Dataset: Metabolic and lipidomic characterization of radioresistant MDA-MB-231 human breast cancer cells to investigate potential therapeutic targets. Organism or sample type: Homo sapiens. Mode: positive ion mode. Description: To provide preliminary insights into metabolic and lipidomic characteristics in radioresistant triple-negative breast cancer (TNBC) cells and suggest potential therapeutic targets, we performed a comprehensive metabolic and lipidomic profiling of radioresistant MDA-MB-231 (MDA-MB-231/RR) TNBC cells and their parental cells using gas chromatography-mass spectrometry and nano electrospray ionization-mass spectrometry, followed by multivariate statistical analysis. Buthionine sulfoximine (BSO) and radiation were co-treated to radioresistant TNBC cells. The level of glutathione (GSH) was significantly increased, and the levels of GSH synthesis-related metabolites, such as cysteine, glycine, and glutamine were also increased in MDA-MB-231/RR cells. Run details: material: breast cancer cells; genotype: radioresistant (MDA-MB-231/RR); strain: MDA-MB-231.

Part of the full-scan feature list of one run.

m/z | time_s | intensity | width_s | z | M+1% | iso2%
896.9 | 62 | 2.1e4 | 4 | 1 | 66 | -
822.1 | 62 | 2.1e4 | 4 | - | - | -
538.2 | 62 | 1.8e4 | 2 | - | - | -
1039.3 | 62 | 1.8e4 | 3 | 1 | 89 | -
632.1 | 62 | 1.8e4 | 1 | - | - | -
752.5 | 62 | 1.7e4 | 6 | - | - | -
807.6 | 62 | 1.7e4 | 8 | - | - | -
576.6 | 62 | 3.1e4 | 13 | - | - | -
577.5 | 62 | 2.9e4 | 5 | - | - | -
810.5 | 62 | 2.9e4 | 5 | - | - | -
762.3 | 62 | 2.8e4 | 2 | - | - | -
1035.4 | 62 | 2.7e4 | 6 | - | - | -
775.1 | 62 | 2.3e4 | 1 | - | - | -
792.5 | 62 | 2.3e4 | 3 | - | - | -
791.4 | 62 | 2.1e4 | 7 | - | - | -
704.0 | 62 | 1.7e4 | 2 | - | - | -
826.0 | 62 | 1.7e4 | 4 | - | - | -
604.8 | 62 | 1.7e4 | 3 | - | - | -
705.4 | 62 | 1.6e4 | 5 | - | - | -
1108.9 | 62 | 1.6e4 | 1 | - | - | -
734.5 | 62 | 3.5e4 | 5 | 1 | 65 | -
808.6 | 62 | 3.1e4 | 5 | - | - | -
718.3 | 62 | 2.7e4 | 3 | - | - | -
774.6 | 62 | 2.6e4 | 1 | - | - | -
830.4 | 62 | 2.1e4 | 11 | - | - | -
840.7 | 62 | 2.0e4 | 7 | - | - | -
692.2 | 62 | 1.8e4 | 5 | - | - | -
750.3 | 62 | 1.8e4 | 4 | - | - | -
536.1 | 62 | 1.7e4 | 2 | - | - | -
768.3 | 62 | 2.9e4 | 3 | - | - | -
815.3 | 62 | 2.6e4 | 3 | - | - | -
808.2 | 62 | 2.4e4 | 1 | - | - | -
986.5 | 62 | 2.4e4 | 3 | - | - | -
616.5 | 62 | 2.2e4 | 6 | - | - | -
748.5 | 62 | 2.2e4 | 1 | - | - | -
564.7 | 62 | 2.1e4 | 3 | - | - | -
1038.8 | 62 | 2.1e4 | 4 | - | - | -
625.9 | 62 | 2.1e4 | 8 | - | - | -
680.0 | 62 | 2.1e4 | 5 | - | - | -
780.2 | 62 | 2.0e4 | 1 | - | - | -
467.2 | 62 | 1.9e4 | 3 | - | - | -
640.1 | 62 | 1.9e4 | 3 | - | - | -
754.5 | 62 | 1.8e4 | 6 | - | - | -
720.6 | 63 | 3.3e4 | 2 | - | - | -
627.0 | 63 | 3.2e4 | 9 | - | - | -
684.2 | 63 | 2.2e4 | 3 | - | - | -
639.2 | 63 | 2.0e4 | 5 | - | - | -
831.3 | 63 | 2.0e4 | 8 | - | - | -
686.0 | 63 | 2.0e4 | 5 | - | - | -
617.3 | 63 | 2.0e4 | 4 | - | - | -
641.6 | 63 | 1.9e4 | 10 | - | - | -
822.0 | 63 | 1.9e4 | 7 | - | - | -
1020.3 | 63 | 1.8e4 | 3 | - | - | -
799.6 | 63 | 2.9e4 | 2 | - | - | -
768.6 | 63 | 2.6e4 | 2 | - | - | -
834.0 | 63 | 2.5e4 | 5 | - | - | -
590.3 | 63 | 2.4e4 | 3 | - | - | -
480.7 | 63 | 2.4e4 | 5 | - | - | -
645.2 | 63 | 2.3e4 | 1 | - | - | -
407.0 | 63 | 2.1e4 | 1 | - | - | -
600.5 | 63 | 2.0e4 | 7 | - | - | -
520.5 | 63 | 1.8e4 | 6 | - | - | -
509.5 | 63 | 1.6e4 | 4 | - | - | -
624.2 | 63 | 2.4e4 | 8 | - | - | -
533.1 | 63 | 2.2e4 | 5 | 1 | 48 | -
719.4 | 63 | 2.2e4 | 4 | - | - | -
520.4 | 63 | 2.0e4 | 3 | - | - | -
521.9 | 63 | 1.9e4 | 1 | - | - | -
537.0 | 63 | 1.9e4 | 7 | - | - | -
484.7 | 63 | 1.8e4 | 3 | - | - | -
823.4 | 63 | 1.8e4 | 2 | - | - | -
599.2 | 63 | 2.2e4 | 2 | - | - | -
776.2 | 63 | 2.2e4 | 12 | - | - | -
748.5 | 63 | 2.1e4 | 7 | 1 | 56 | -
628.0 | 63 | 2.1e4 | 15 | - | - | -
1042.2 | 63 | 1.9e4 | 8 | - | - | -
1168.3 | 63 | 1.9e4 | 3 | - | - | -
790.5 | 63 | 2.3e4 | 3 | - | - | -
798.1 | 63 | 2.0e4 | 7 | - | - | -
986.6 | 63 | 2.0e4 | 3 | - | - | -
680.8 | 63 | 1.9e4 | 2 | - | - | -
601.0 | 63 | 1.7e4 | 7 | - | - | -
508.8 | 63 | 3.4e4 | 5 | - | - | -
577.0 | 63 | 3.0e4 | 1 | - | - | -
721.6 | 63 | 2.3e4 | 3 | - | - | -
626.2 | 63 | 2.0e4 | 6 | - | - | -
611.5 | 63 | 3.1e4 | 1 | - | - | -
797.0 | 63 | 2.3e4 | 5 | 1 | 60 | -
599.1 | 63 | 2.2e4 | 4 | - | - | -
703.7 | 63 | 2.2e4 | 2 | - | - | -
1041.6 | 63 | 2.1e4 | 4 | - | - | -
523.3 | 63 | 1.9e4 | 1 | - | - | -
574.9 | 63 | 1.9e4 | 6 | - | - | -
526.5 | 63 | 1.7e4 | 2 | - | - | -
407.4 | 63 | 1.7e4 | 5 | - | - | -
744.8 | 63 | 1.6e4 | 1 | - | - | -
805.0 | 63 | 3.4e4 | 6 | - | - | -
563.6 | 63 | 3.0e4 | 0 | - | - | -
579.9 | 63 | 2.9e4 | 4 | - | - | -
811.2 | 63 | 2.5e4 | 2 | 1 | 68 | -
744.5 | 63 | 2.3e4 | 8 | - | - | -
677.1 | 63 | 2.0e4 | 11 | - | - | -
835.7 | 63 | 1.9e4 | 1 | - | - | -
776.9 | 63 | 1.7e4 | 10 | - | - | -
632.1 | 63 | 1.7e4 | 6 | - | - | -
746.6 | 64 | 3.1e4 | 2 | - | - | -
831.9 | 64 | 2.2e4 | 4 | - | - | -
676.8 | 64 | 1.8e4 | 1 | - | - | -
616.0 | 64 | 1.8e4 | 2 | - | - | -
561.2 | 64 | 1.8e4 | 4 | - | - | -
1039.5 | 64 | 1.7e4 | 2 | 1 | 75 | -
617.9 | 64 | 1.7e4 | 1 | - | - | -
798.7 | 64 | 2.4e4 | 8 | - | - | -
684.0 | 64 | 2.4e4 | 3 | - | - | -
586.1 | 64 | 2.3e4 | 6 | 1 | 52 | -
504.6 | 64 | 2.3e4 | 4 | - | - | -
796.0 | 64 | 2.1e4 | 8 | - | - | -
1037.1 | 64 | 2.1e4 | 2 | - | - | -
799.0 | 64 | 2.0e4 | 6 | - | - | -
766.6 | 64 | 1.6e4 | 1 | 1 | 77 | -
759.1 | 64 | 2.9e4 | 2 | - | - | -
768.3 | 64 | 2.4e4 | 3 | - | - | -
642.2 | 64 | 2.0e4 | 5 | - | - | -
824.7 | 64 | 2.2e4 | 4 | - | - | -
792.3 | 64 | 1.8e4 | 4 | - | - | -
537.1 | 64 | 1.7e4 | 1 | - | - | -
596.8 | 64 | 2.0e4 | 8 | - | - | -
808.8 | 64 | 2.0e4 | 2 | - | - | -
835.4 | 64 | 2.0e4 | 2 | - | - | -
896.1 | 64 | 1.9e4 | 1 | - | - | -
642.9 | 64 | 1.8e4 | 5 | - | - | -
614.9 | 64 | 1.8e4 | 2 | - | - | -
986.8 | 64 | 1.7e4 | 1 | - | - | -
591.3 | 64 | 1.7e4 | 1 | - | - | -
814.8 | 64 | 2.4e4 | 4 | - | - | -
583.0 | 64 | 1.9e4 | 6 | - | - | -
773.8 | 64 | 1.8e4 | 1 | - | - | -
784.2 | 64 | 2.5e4 | 3 | - | - | -
575.9 | 64 | 2.2e4 | 4 | - | - | -
985.3 | 65 | 2.7e4 | 4 | - | - | -
642.0 | 65 | 2.2e4 | 5 | - | - | -
1042.7 | 65 | 1.8e4 | 1 | - | - | -
683.8 | 65 | 1.8e4 | 1 | - | - | -
692.6 | 65 | 1.8e4 | 2 | - | - | -
807.7 | 65 | 1.6e4 | 4 | - | - | -
896.7 | 65 | 1.8e4 | 2 | - | - | -
1019.9 | 65 | 1.9e4 | 1 | - | - | -
656.1 | 65 | 1.6e4 | 2 | - | - | -
593.8 | 65 | 2.7e4 | 7 | - | - | -
813.6 | 65 | 1.8e4 | 4 | - | - | -
611.9 | 65 | 2.9e4 | 3 | - | - | -
814.5 | 65 | 2.8e4 | 3 | - | - | -
522.7 | 65 | 2.7e4 | 10 | - | - | -
596.9 | 65 | 2.1e4 | 10 | - | - | -
1015.2 | 65 | 1.8e4 | 7 | - | - | -
718.6 | 65 | 1.7e4 | 1 | - | - | -
565.1 | 65 | 2.1e4 | 7 | - | - | -
593.3 | 65 | 3.1e4 | 26 | - | - | -
790.8 | 65 | 2.6e4 | 11 | 1 | 56 | -
796.3 | 65 | 2.4e4 | 6 | - | - | -
734.7 | 65 | 2.4e4 | 2 | 1 | 71 | -
796.6 | 65 | 2.3e4 | 3 | - | - | -
615.1 | 65 | 2.0e4 | 10 | - | - | -
794.5 | 65 | 1.9e4 | 13 | - | - | -
580.8 | 65 | 1.8e4 | 2 | - | - | -
521.3 | 65 | 1.8e4 | 4 | - | - | -
985.3 | 65 | 3.2e4 | 2 | - | - | -
480.6 | 65 | 2.3e4 | 2 | - | - | -
773.4 | 65 | 2.1e4 | 2 | - | - | -
983.2 | 65 | 2.1e4 | 2 | - | - | -
813.9 | 65 | 2.1e4 | 2 | - | - | -
1036.4 | 65 | 2.1e4 | 6 | - | - | -
704.9 | 65 | 1.8e4 | 2 | - | - | -
747.4 | 65 | 1.8e4 | 7 | - | - | -
684.2 | 65 | 1.7e4 | 2 | - | - | -
585.3 | 66 | 3.3e4 | 2 | - | - | -
508.6 | 66 | 3.3e4 | 2 | - | - | -
763.0 | 66 | 2.5e4 | 2 | - | - | -
774.8 | 66 | 2.5e4 | 7 | - | - | -
703.4 | 66 | 2.5e4 | 4 | - | - | -
684.9 | 66 | 2.3e4 | 3 | - | - | -
580.7 | 66 | 2.0e4 | 12 | - | - | -
640.4 | 66 | 1.9e4 | 9 | - | - | -
1088.7 | 66 | 1.9e4 | 1 | - | - | -
485.3 | 66 | 1.9e4 | 7 | - | - | -
606.9 | 66 | 1.9e4 | 2 | - | - | -
629.0 | 66 | 1.8e4 | 8 | - | - | -
1007.2 | 66 | 1.7e4 | 3 | - | - | -
579.8 | 66 | 2.9e4 | 2 | - | - | -
834.7 | 66 | 2.2e4 | 5 | - | - | -
805.9 | 66 | 1.9e4 | 2 | 1 | 73 | -
782.9 | 66 | 1.8e4 | 2 | - | - | -
734.6 | 66 | 3.4e4 | 7 | - | - | -
608.4 | 66 | 3.2e4 | 3 | - | - | -
746.5 | 66 | 3.1e4 | 4 | - | - | -
593.3 | 66 | 2.9e4 | 10 | - | - | -
577.8 | 66 | 2.7e4 | 6 | - | - | -
1036.1 | 66 | 2.7e4 | 6 | - | - | -
641.2 | 66 | 2.4e4 | 11 | - | - | -
775.1 | 66 | 2.4e4 | 2 | - | - | -
795.4 | 66 | 2.1e4 | 1 | - | - | -
718.7 | 66 | 2.1e4 | 2 | - | - | -
686.3 | 66 | 1.8e4 | 10 | - | - | -
609.9 | 66 | 3.4e4 | 7 | - | - | -
609.2 | 66 | 2.9e4 | 2 | - | - | -
832.1 | 66 | 2.4e4 | 4 | - | - | -
1033.3 | 66 | 1.9e4 | 7 | - | - | -
896.4 | 66 | 1.8e4 | 10 | - | - | -
823.2 | 66 | 1.8e4 | 3 | - | - | -
1013.9 | 66 | 3.6e4 | 3 | - | - | -
522.6 | 66 | 2.9e4 | 4 | - | - | -
809.5 | 66 | 2.5e4 | 6 | - | - | -
1039.8 | 66 | 2.3e4 | 2 | - | - | -
833.4 | 66 | 2.1e4 | 7 | - | - | -
595.8 | 66 | 3.0e4 | 3 | - | - | -
580.9 | 66 | 2.5e4 | 3 | - | - | -
1037.3 | 66 | 2.2e4 | 1 | - | - | -
1008.5 | 66 | 2.0e4 | 4 | - | - | -
687.7 | 66 | 1.8e4 | 7 | - | - | -
1040.3 | 66 | 1.7e4 | 2 | 1 | 95 | -
986.6 | 66 | 1.7e4 | 2 | - | - | -
769.4 | 66 | 1.7e4 | 7 | - | - | -
505.6 | 66 | 1.6e4 | 2 | - | - | -
614.2 | 66 | 1.6e4 | 4 | - | - | -
733.0 | 66 | 3.2e4 | 2 | - | - | -
820.4 | 66 | 3.0e4 | 3 | - | - | -
805.3 | 66 | 2.9e4 | 3 | - | - | -
783.6 | 66 | 2.8e4 | 7 | - | - | -
817.3 | 66 | 2.7e4 | 6 | - | - | -
833.1 | 66 | 2.6e4 | 2 | - | - | -
625.0 | 66 | 2.6e4 | 7 | - | - | -
834.8 | 66 | 2.5e4 | 4 | - | - | -
828.7 | 66 | 2.4e4 | 2 | - | - | -
835.1 | 66 | 2.4e4 | 1 | 1 | 76 | -
596.2 | 66 | 2.2e4 | 6 | - | - | -
598.7 | 66 | 1.8e4 | 3 | - | - | -
751.1 | 66 | 1.8e4 | 1 | - | - | -
691.2 | 66 | 1.7e4 | 1 | - | - | -
627.7 | 66 | 1.7e4 | 5 | - | - | -
535.2 | 66 | 1.7e4 | 2 | - | - | -
826.5 | 66 | 1.7e4 | 2 | - | - | -
1034.8 | 66 | 1.6e4 | 1 | - | - | -
772.9 | 66 | 2.5e4 | 3 | - | - | -
799.6 | 66 | 2.5e4 | 3 | - | - | -
896.0 | 66 | 2.3e4 | 6 | - | - | -
799.2 | 66 | 2.2e4 | 5 | - | - | -
564.1 | 66 | 2.1e4 | 5 | - | - | -
641.4 | 66 | 2.0e4 | 2 | - | - | -
735.4 | 66 | 1.8e4 | 8 | - | - | -
505.5 | 66 | 1.7e4 | 5 | - | - | -
832.5 | 67 | 3.0e4 | 4 | - | - | -
808.6 | 67 | 2.9e4 | 6 | - | - | -
627.2 | 67 | 2.5e4 | 9 | - | - | -
1168.1 | 67 | 2.5e4 | 1 | 1 | 49 | -
706.5 | 67 | 2.5e4 | 5 | - | - | -
821.0 | 67 | 2.3e4 | 4 | - | - | -
623.0 | 67 | 2.2e4 | 11 | - | - | -
586.1 | 67 | 2.2e4 | 6 | - | - | -
535.2 | 67 | 2.2e4 | 5 | - | - | -
815.4 | 67 | 2.2e4 | 2 | - | - | -
721.3 | 67 | 2.0e4 | 4 | - | - | -
615.1 | 67 | 1.9e4 | 5 | - | - | -
754.5 | 67 | 1.9e4 | 3 | - | - | -
707.5 | 67 | 1.9e4 | 3 | - | - | -
777.3 | 67 | 1.9e4 | 7 | - | - | -
721.7 | 67 | 1.8e4 | 1 | - | - | -
722.4 | 67 | 1.8e4 | 1 | - | - | -
810.1 | 67 | 1.8e4 | 5 | - | - | -
679.9 | 67 | 1.8e4 | 2 | - | - | -
685.2 | 67 | 1.7e4 | 7 | - | - | -
840.4 | 67 | 1.6e4 | 2 | - | - | -
805.0 | 67 | 3.1e4 | 7 | - | - | -
896.6 | 67 | 2.7e4 | 1 | - | - | -
537.2 | 67 | 2.4e4 | 8 | - | - | -
797.7 | 67 | 2.3e4 | 3 | - | - | -
759.8 | 67 | 2.2e4 | 1 | - | - | -
718.4 | 67 | 2.1e4 | 2 | - | - | -
811.5 | 67 | 2.0e4 | 7 | - | - | -
811.6 | 67 | 1.8e4 | 11 | - | - | -
831.6 | 67 | 1.7e4 | 3 | - | - | -
825.4 | 67 | 1.7e4 | 6 | - | - | -
592.4 | 67 | 2.6e4 | 6 | - | - | -
640.2 | 67 | 2.3e4 | 7 | - | - | -
792.4 | 67 | 2.0e4 | 10 | - | - | -
612.7 | 67 | 1.9e4 | 4 | - | - | -
638.8 | 67 | 1.8e4 | 4 | - | - | -
615.9 | 67 | 1.7e4 | 7 | - | - | -
576.8 | 67 | 3.4e4 | 4 | - | - | -
611.3 | 67 | 3.0e4 | 2 | - | - | -
734.6 | 67 | 2.8e4 | 5 | - | - | -
609.4 | 67 | 2.8e4 | 7 | - | - | -
895.9 | 67 | 2.5e4 | 7 | - | - | -
774.5 | 67 | 2.2e4 | 6 | - | - | -
757.9 | 67 | 2.2e4 | 2 | - | - | -
685.1 | 67 | 2.2e4 | 6 | - | - | -
745.6 | 67 | 2.2e4 | 2 | - | - | -
580.0 | 67 | 2.1e4 | 10 | - | - | -
791.1 | 67 | 2.0e4 | 7 | - | - | -
1039.3 | 67 | 1.8e4 | 1 | - | - | -
835.1 | 67 | 1.8e4 | 3 | - | - | -
1040.8 | 67 | 1.7e4 | 1 | - | - | -
734.4 | 67 | 3.4e4 | 3 | - | - | -
504.6 | 67 | 2.8e4 | 6 | - | - | -
816.5 | 67 | 2.5e4 | 3 | - | - | -
830.6 | 67 | 2.4e4 | 2 | - | - | -
816.2 | 67 | 2.4e4 | 6 | - | - | -
641.0 | 67 | 2.2e4 | 2 | - | - | -
777.8 | 67 | 2.0e4 | 3 | - | - | -
776.4 | 67 | 2.0e4 | 2 | - | - | -
607.5 | 67 | 1.9e4 | 7 | - | - | -
1037.8 | 67 | 1.9e4 | 1 | 1 | 81 | -
776.4 | 67 | 1.9e4 | 6 | - | - | -
812.5 | 67 | 1.9e4 | 4 | 1 | 76 | -
581.2 | 67 | 1.9e4 | 1 | - | - | -
821.3 | 67 | 1.9e4 | 2 | - | - | -
813.9 | 67 | 1.8e4 | 2 | - | - | -
645.0 | 67 | 1.7e4 | 2 | - | - | -
535.1 | 67 | 1.7e4 | 9 | - | - | -
733.5 | 67 | 2.8e4 | 6 | - | - | -
798.8 | 67 | 2.5e4 | 11 | - | - | -
680.1 | 67 | 2.1e4 | 4 | - | - | -
810.8 | 67 | 2.1e4 | 6 | - | - | -
624.7 | 67 | 2.1e4 | 2 | - | - | -
591.0 | 67 | 2.1e4 | 6 | - | - | -
780.5 | 67 | 2.1e4 | 2 | - | - | -
703.1 | 67 | 2.0e4 | 2 | - | - | -
1042.3 | 67 | 1.9e4 | 4 | - | - | -
613.0 | 67 | 1.9e4 | 7 | - | - | -
606.8 | 67 | 1.9e4 | 2 | - | - | -
598.3 | 67 | 1.7e4 | 3 | - | - | -
1010.0 | 67 | 3.4e4 | 5 | - | - | -
584.8 | 67 | 2.9e4 | 5 | - | - | -
894.9 | 67 | 2.1e4 | 3 | - | - | -
720.9 | 67 | 1.8e4 | 1 | - | - | -
1168.4 | 67 | 1.8e4 | 4 | - | - | -
826.8 | 67 | 1.7e4 | 2 | - | - | -
594.2 | 67 | 3.1e4 | 7 | - | - | -
797.0 | 67 | 2.2e4 | 10 | - | - | -
627.6 | 67 | 1.9e4 | 3 | - | - | -
617.1 | 67 | 1.9e4 | 4 | - | - | -
1008.8 | 68 | 2.2e4 | 2 | - | - | -
781.2 | 68 | 2.2e4 | 2 | - | - | -
704.4 | 68 | 2.2e4 | 6 | - | - | -
537.4 | 68 | 2.2e4 | 2 | - | - | -
986.3 | 68 | 2.0e4 | 4 | - | - | -
671.1 | 68 | 2.0e4 | 7 | - | - | -
763.6 | 68 | 1.7e4 | 4 | 1 | 66 | -
843.4 | 68 | 2.5e4 | 1 | - | - | -
523.1 | 68 | 2.3e4 | 9 | - | - | -
1037.0 | 68 | 2.1e4 | 11 | - | - | -
648.8 | 68 | 1.9e4 | 6 | - | - | -
671.4 | 68 | 1.9e4 | 2 | - | - | -
563.6 | 68 | 2.8e4 | 1 | - | - | -
484.8 | 68 | 2.1e4 | 8 | - | - | -
730.5 | 68 | 2.0e4 | 2 | - | - | -
748.0 | 68 | 1.8e4 | 2 | - | - | -
806.1 | 68 | 2.3e4 | 2 | - | - | -
747.4 | 68 | 1.7e4 | 6 | - | - | -
785.2 | 68 | 2.7e4 | 13 | - | - | -
533.2 | 68 | 2.2e4 | 7 | - | - | -
772.9 | 68 | 2.1e4 | 3 | - | - | -
407.8 | 68 | 1.9e4 | 2 | - | - | -
828.9 | 68 | 1.8e4 | 3 | 1 | 69 | -
817.8 | 68 | 3.3e4 | 6 | - | - | -
595.3 | 68 | 3.1e4 | 3 | - | - | -
814.1 | 68 | 2.2e4 | 5 | - | - | -
625.9 | 68 | 1.8e4 | 5 | - | - | -
820.0 | 68 | 3.5e4 | 6 | - | - | -
627.2 | 68 | 2.4e4 | 3 | - | - | -
584.4 | 68 | 1.9e4 | 2 | - | - | -
835.9 | 68 | 1.8e4 | 7 | - | - | -
693.0 | 68 | 1.6e4 | 4 | - | - | -
609.9 | 68 | 3.1e4 | 2 | - | - | -
608.2 | 69 | 2.4e4 | 2 | - | - | -
832.2 | 69 | 2.2e4 | 4 | - | - | -
748.5 | 69 | 2.0e4 | 5 | - | - | -
823.0 | 69 | 1.8e4 | 5 | - | - | -
616.9 | 69 | 2.2e4 | 9 | - | - | -
1035.2 | 69 | 2.0e4 | 10 | - | - | -
896.9 | 69 | 1.7e4 | 2 | - | - | -
1014.4 | 69 | 2.9e4 | 5 | - | - | -
595.4 | 69 | 2.6e4 | 2 | - | - | -
733.8 | 69 | 2.2e4 | 2 | - | - | -
824.6 | 69 | 1.9e4 | 6 | - | - | -
807.2 | 69 | 1.7e4 | 1 | - | - | -
768.5 | 69 | 2.4e4 | 3 | - | - | -
758.0 | 69 | 2.0e4 | 2 | - | - | -
520.5 | 69 | 2.0e4 | 5 | - | - | -
784.5 | 69 | 3.1e4 | 4 | - | - | -
508.4 | 69 | 2.5e4 | 3 | - | - | -
815.2 | 69 | 2.0e4 | 2 | - | - | -
586.2 | 69 | 2.0e4 | 4 | - | - | -
796.5 | 69 | 1.8e4 | 3 | - | - | -
783.9 | 69 | 1.8e4 | 3 | - | - | -
800.3 | 69 | 3.5e4 | 3 | - | - | -
783.6 | 69 | 3.3e4 | 1 | - | - | -
833.4 | 69 | 2.1e4 | 4 | - | - | -
825.9 | 69 | 1.8e4 | 4 | 1 | 57 | -
486.2 | 69 | 1.6e4 | 2 | - | - | -
816.9 | 69 | 3.4e4 | 3 | - | - | -
